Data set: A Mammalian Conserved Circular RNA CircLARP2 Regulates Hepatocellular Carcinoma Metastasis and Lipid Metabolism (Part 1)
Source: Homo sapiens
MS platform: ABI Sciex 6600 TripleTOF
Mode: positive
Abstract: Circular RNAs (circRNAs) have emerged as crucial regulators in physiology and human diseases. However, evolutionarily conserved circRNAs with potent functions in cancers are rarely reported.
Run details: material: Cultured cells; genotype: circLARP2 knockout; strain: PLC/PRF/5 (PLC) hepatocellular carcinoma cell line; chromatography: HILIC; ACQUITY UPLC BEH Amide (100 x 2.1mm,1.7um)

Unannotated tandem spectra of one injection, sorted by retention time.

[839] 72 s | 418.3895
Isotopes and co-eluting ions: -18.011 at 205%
* 89.057 / 137
* 132.097 / 137
* 133.081 / 137
* 256.242 / 137
* 284.287 / 137
* 302.305 / 274
* 312.331 / 549
* 344.294 / 137
* 344.310 / 137
* 356.355 / 999
* 377.025 / 137
* 400.363 / 137
* 400.385 / 274

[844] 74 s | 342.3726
* 43.054 / 500
* 57.036 / 500
* 57.068 / 999
* 70.062 / 500
* 71.085 / 500
* 87.039 / 999
* 89.061 / 500
* 91.054 / 500
* 95.082 / 999
* 99.114 / 500
* 103.079 / 500
* 109.098 / 999
* 165.071 / 500
* 174.184 / 500
* 180.098 / 500
* 212.230 / 500
* 230.241 / 500
* 261.076 / 500
* 270.267 / 500
* 286.326 / 999
* 288.270 / 999
* 288.298 / 500

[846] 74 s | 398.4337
* 81.072 / 250
* 89.056 / 250
* 89.061 / 250
* 182.021 / 500
* 198.049 / 250
* 256.262 / 500
* 261.015 / 250
* 284.297 / 999
* 328.331 / 250
* 336.318 / 250
* 336.328 / 250
* 346.328 / 749

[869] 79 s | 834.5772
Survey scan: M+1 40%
* 86.101 / 73
* 184.076 / 999
* 185.063 / 38
* 186.080 / 73
* 200.203 / 38
* 281.062 / 38
* 355.070 / 38
* 355.086 / 38
* 357.051 / 38
* 550.353 / 38
* 635.386 / 38
* 649.511 / 38
* 674.406 / 38
* 675.443 / 38
* 675.465 / 38
* 676.440 / 38
* 676.466 / 38
* 692.451 / 38
* 774.450 / 38
* 775.502 / 38
* 775.525 / 73
* 832.013 / 73

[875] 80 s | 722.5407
* 164.006 / 72
* 184.069 / 215
* 184.086 / 215
* 185.065 / 72
* 186.082 / 143
* 359.250 / 999
* 359.287 / 72
* 361.256 / 72
* 361.272 / 72
* 364.270 / 359
* 576.502 / 72
* 581.496 / 215
* 581.516 / 143
* 679.419 / 72
* 722.549 / 856

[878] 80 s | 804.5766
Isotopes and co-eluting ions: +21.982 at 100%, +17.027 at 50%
* 86.099 / 98
* 184.076 / 999
* 186.080 / 49
* 228.076 / 98
* 385.247 / 49
* 385.274 / 98
* 386.279 / 98
* 390.269 / 49
* 413.284 / 49
* 415.321 / 147
* 591.340 / 49
* 621.478 / 49
* 621.499 / 98
* 663.503 / 98
* 663.539 / 147
* 745.436 / 98
* 745.474 / 475
* 745.520 / 147
* 786.521 / 49
* 802.189 / 49

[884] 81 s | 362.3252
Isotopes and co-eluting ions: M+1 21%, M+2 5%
* 45.035 / 19
* 70.060 / 25
* 88.075 / 52
* 102.085 / 25
* 132.097 / 55
* 146.117 / 68
* 212.238 / 19
* 256.262 / 392
* 300.288 / 887
* 344.317 / 61
* 362.322 / 999

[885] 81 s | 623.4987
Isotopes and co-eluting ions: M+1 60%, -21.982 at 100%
* 95.082 / 200
* 133.083 / 200
* 184.065 / 200
* 201.162 / 200
* 300.283 / 200
* 362.298 / 200
* 362.336 / 799
* 623.490 / 999

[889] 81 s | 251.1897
* 59.052 / 999
* 77.034 / 333
* 98.977 / 333
* 131.051 / 333
* 149.057 / 999
* 196.969 / 333
* 223.973 / 333

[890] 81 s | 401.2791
* 85.026 / 999
* 298.258 / 999
* 298.278 / 500
* 339.347 / 500

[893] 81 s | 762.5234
* 86.100 / 40
* 184.072 / 999
* 185.071 / 258
* 186.083 / 90
* 378.270 / 54
* 385.271 / 67
* 385.282 / 40
* 621.467 / 40
* 621.495 / 40

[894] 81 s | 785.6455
* 184.072 / 999
* 185.078 / 138
* 186.072 / 28
* 284.010 / 28
* 523.344 / 28
* 600.509 / 28
* 602.494 / 28
* 648.480 / 28
* 725.482 / 28
* 726.444 / 55
* 726.474 / 28
* 762.552 / 55
* 762.587 / 110
* 762.614 / 83
* 767.660 / 28
* 783.092 / 28

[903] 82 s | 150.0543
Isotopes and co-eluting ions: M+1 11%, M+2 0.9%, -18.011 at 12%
* 41.039 / 250
* 65.045 / 500
* 66.044 / 500
* 67.054 / 749
* 77.040 / 500
* 78.030 / 250
* 93.064 / 500
* 94.071 / 999
* 95.045 / 250
* 95.056 / 250
* 106.068 / 250
* 122.062 / 500
* 122.070 / 250

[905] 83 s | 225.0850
* 55.054 / 999
* 57.069 / 999
* 77.033 / 999
* 91.051 / 999
* 153.067 / 999
* 166.058 / 999

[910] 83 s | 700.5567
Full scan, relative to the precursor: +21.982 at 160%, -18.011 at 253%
* 184.068 / 666
* 264.255 / 666
* 264.262 / 333
* 311.249 / 666
* 311.259 / 333
* 502.464 / 333
* 502.518 / 666
* 520.518 / 999
* 641.414 / 666
* 682.538 / 666
* 682.568 / 333

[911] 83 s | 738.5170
* 164.014 / 121
* 361.266 / 121
* 361.282 / 121
* 597.482 / 482
* 597.517 / 241
* 679.473 / 121
* 679.502 / 121
* 695.448 / 121
* 738.515 / 999

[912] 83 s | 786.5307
* 184.070 / 999

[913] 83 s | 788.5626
* 184.074 / 999
* 185.072 / 90
* 186.074 / 90
* 506.327 / 23
* 603.522 / 23
* 647.496 / 23
* 647.531 / 45
* 745.431 / 23
* 745.477 / 23
* 786.138 / 23
* 786.158 / 23
* 786.528 / 45
* 786.591 / 136
* 786.619 / 285

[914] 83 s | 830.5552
* 184.070 / 250
* 726.516 / 250
* 728.524 / 250
* 771.499 / 250
* 787.450 / 250
* 788.488 / 250
* 788.516 / 250
* 788.590 / 749
* 788.614 / 999

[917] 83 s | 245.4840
* 41.039 / 333
* 43.016 / 333
* 43.053 / 333
* 44.049 / 666
* 55.056 / 666
* 56.055 / 333
* 57.066 / 333
* 58.067 / 333
* 67.051 / 333
* 69.071 / 333
* 70.068 / 666
* 72.077 / 333
* 74.018 / 333
* 77.040 / 333
* 81.070 / 333
* 82.067 / 333
* 84.087 / 333
* 87.047 / 999
* 108.093 / 666
* 130.060 / 666
* 131.064 / 999
* 210.147 / 666

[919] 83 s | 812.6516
* 70.059 / 50
* 86.091 / 50
* 88.068 / 50
* 106.089 / 150
* 184.074 / 999
* 185.078 / 100
* 228.224 / 150
* 246.237 / 396
* 631.629 / 50
* 671.504 / 50
* 753.449 / 100
* 753.487 / 100
* 754.514 / 50
* 754.552 / 50
* 769.444 / 50
* 794.640 / 50
* 794.688 / 50
* 810.052 / 50
* 810.092 / 50

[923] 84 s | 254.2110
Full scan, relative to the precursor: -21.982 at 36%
* 45.032 / 999
* 59.050 / 999
* 82.072 / 999
* 87.043 / 999
* 97.057 / 999
* 121.095 / 999

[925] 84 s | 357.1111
* 70.063 / 25
* 83.084 / 25
* 89.056 / 50
* 141.066 / 100
* 152.998 / 100
* 155.003 / 100
* 181.061 / 50
* 182.023 / 100
* 197.065 / 100
* 198.051 / 100
* 243.085 / 100
* 261.019 / 126
* 261.040 / 50
* 262.019 / 100
* 263.016 / 999
* 273.093 / 148
* 273.105 / 50
* 274.074 / 50
* 274.099 / 75
* 274.116 / 50
* 275.098 / 50
* 276.102 / 50

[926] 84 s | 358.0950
* 70.063 / 381
* 71.080 / 191
* 81.063 / 191
* 88.076 / 763
* 102.087 / 381
* 106.084 / 381
* 181.061 / 191
* 182.011 / 191
* 182.070 / 191
* 198.067 / 191
* 199.059 / 191
* 243.070 / 191
* 243.083 / 191
* 257.095 / 381
* 263.014 / 572
* 264.002 / 381
* 264.018 / 999
* 274.081 / 191
* 274.111 / 191
* 275.098 / 191
* 277.111 / 191
* 340.347 / 949

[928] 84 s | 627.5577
* 161.135 / 333
* 267.259 / 333
* 341.297 / 999

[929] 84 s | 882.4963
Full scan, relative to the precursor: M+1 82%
* 184.070 / 69
* 882.485 / 999

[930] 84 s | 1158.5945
* 782.537 / 28
* 804.462 / 57
* 1158.597 / 999

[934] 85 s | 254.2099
* 59.050 / 999
* 67.056 / 333
* 77.039 / 333
* 81.063 / 333
* 82.059 / 333
* 84.073 / 333
* 87.045 / 333
* 93.068 / 666
* 95.080 / 333
* 97.063 / 333
* 107.090 / 666
* 109.095 / 333
* 148.035 / 333
* 172.086 / 333
* 209.051 / 333

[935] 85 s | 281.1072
* 44.049 / 26
* 56.050 / 26
* 57.071 / 26
* 59.052 / 26
* 59.059 / 26
* 59.993 / 78
* 81.043 / 52
* 82.053 / 52
* 88.023 / 244
* 107.057 / 52
* 110.064 / 52
* 116.052 / 78
* 122.068 / 328
* 123.080 / 999
* 124.087 / 52
* 139.100 / 52
* 148.021 / 52
* 150.030 / 52
* 160.045 / 52
* 165.082 / 78
* 248.992 / 52
* 265.017 / 52

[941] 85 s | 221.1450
* 45.033 / 91
* 55.056 / 91
* 67.051 / 91
* 74.019 / 91
* 77.034 / 274
* 77.044 / 91
* 84.024 / 91
* 94.063 / 91
* 104.045 / 91
* 107.048 / 999
* 120.042 / 91
* 130.062 / 555
* 132.045 / 522
* 133.060 / 91
* 157.073 / 274
* 157.085 / 91
* 158.062 / 675
* 175.074 / 91
* 175.089 / 183
